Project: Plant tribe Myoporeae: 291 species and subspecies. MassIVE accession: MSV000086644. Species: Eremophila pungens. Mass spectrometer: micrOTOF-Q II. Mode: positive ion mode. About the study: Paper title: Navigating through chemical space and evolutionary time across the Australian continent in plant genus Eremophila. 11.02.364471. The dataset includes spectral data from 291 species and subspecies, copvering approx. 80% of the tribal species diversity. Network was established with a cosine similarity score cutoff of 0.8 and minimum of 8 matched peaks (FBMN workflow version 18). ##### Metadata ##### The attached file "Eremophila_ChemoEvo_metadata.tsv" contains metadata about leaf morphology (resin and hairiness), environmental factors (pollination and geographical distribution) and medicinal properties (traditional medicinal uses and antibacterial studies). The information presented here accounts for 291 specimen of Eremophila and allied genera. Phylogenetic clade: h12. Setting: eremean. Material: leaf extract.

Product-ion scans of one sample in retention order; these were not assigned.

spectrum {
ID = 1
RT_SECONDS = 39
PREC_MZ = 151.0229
m/z;relative abundance
130.0163;0.041
129.0194;0.067
128.0196;0.257
112.0090;0.039
111.0117;0.061
110.0092;0.459
100.0238;0.049
98.9854;0.046
96.9896;0.098
86.9915;0.248
84.0173;0.040
83.0130;0.063
82.0134;0.212
70.9787;0.123
69.9826;0.135
68.9814;1.000
67.0212;0.053
66.0179;0.315
}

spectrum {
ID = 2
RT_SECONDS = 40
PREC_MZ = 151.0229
m/z;relative abundance
128.0190;0.218
112.0057;0.066
111.0098;0.064
110.0087;0.525
100.0263;0.041
96.9881;0.131
86.9921;0.237
83.0148;0.036
82.0131;0.229
70.9786;0.103
69.9821;0.155
68.9814;1.000
68.0154;0.057
67.0191;0.084
66.0181;0.217
}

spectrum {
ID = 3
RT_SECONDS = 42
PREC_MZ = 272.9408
m/z;relative abundance
249.9320;0.055
238.1118;0.041
231.9274;0.059
213.9175;0.067
197.9308;0.042
190.0965;0.065
186.9350;0.049
185.9197;0.057
175.9316;0.056
169.9247;0.067
157.9233;0.083
139.9139;0.066
113.0711;1.000
112.0863;0.150
97.0256;0.049
95.0598;0.462
85.0271;0.059
84.9595;0.042
}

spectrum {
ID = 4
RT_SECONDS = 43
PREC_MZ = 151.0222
m/z;relative abundance
129.0201;0.039
128.0189;0.303
112.0071;0.063
111.0100;0.073
110.0081;0.544
105.0024;0.031
100.0253;0.037
96.9885;0.124
87.9934;0.043
86.9927;0.316
82.0135;0.275
70.9792;0.117
69.9827;0.106
68.9818;1.000
68.0157;0.034
67.0200;0.038
66.0190;0.267
}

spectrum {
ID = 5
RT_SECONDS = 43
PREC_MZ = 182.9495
m/z;relative abundance
163.9982;0.048
146.9842;0.056
144.9818;0.094
140.9610;0.164
127.9639;0.092
127.9390;0.222
126.9719;0.146
117.9439;0.242
114.9817;0.063
110.9598;0.076
108.9630;0.237
99.9349;0.634
96.9717;1.000
82.9848;0.062
80.9662;0.052
55.9427;0.102
54.9766;0.052
54.9302;0.048
}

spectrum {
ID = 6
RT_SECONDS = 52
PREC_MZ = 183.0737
m/z;relative abundance
123.0481;0.052
119.0442;0.059
111.0380;0.065
99.0475;0.053
91.0526;0.076
87.0442;0.128
85.0283;0.229
83.0518;0.142
73.0273;0.091
70.0360;0.078
69.0326;1.000
57.0306;0.046
}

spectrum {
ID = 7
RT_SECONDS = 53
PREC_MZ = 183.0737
m/z;relative abundance
129.0617;0.073
119.0475;0.072
112.0437;0.054
109.0674;0.052
91.0573;0.050
87.0420;0.081
85.0287;0.156
83.0492;0.333
71.0518;0.113
69.0322;1.000
61.0274;0.066
}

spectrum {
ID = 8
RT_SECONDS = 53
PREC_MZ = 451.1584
m/z;relative abundance
177.0561;0.130
114.0763;0.034
113.0708;1.000
95.0618;0.105
}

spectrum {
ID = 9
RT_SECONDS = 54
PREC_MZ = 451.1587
m/z;relative abundance
177.0546;0.130
114.0740;0.066
113.0709;1.000
95.0600;0.117
}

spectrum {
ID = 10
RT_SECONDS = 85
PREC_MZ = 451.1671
m/z;relative abundance
177.0519;0.140
132.1612;0.036
114.0747;0.037
113.0709;1.000
95.0594;0.121
}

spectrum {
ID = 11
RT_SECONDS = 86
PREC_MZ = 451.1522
m/z;relative abundance
177.0933;0.056
177.0544;0.161
114.0734;0.101
113.0709;1.000
97.0306;0.039
95.0598;0.086
68.0499;0.054
}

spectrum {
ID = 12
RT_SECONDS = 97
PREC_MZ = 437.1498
m/z;relative abundance
316.3932;0.075
253.1075;0.047
174.9782;0.050
163.0365;0.125
114.0784;0.098
113.0711;1.000
100.9138;0.050
95.0605;0.159
}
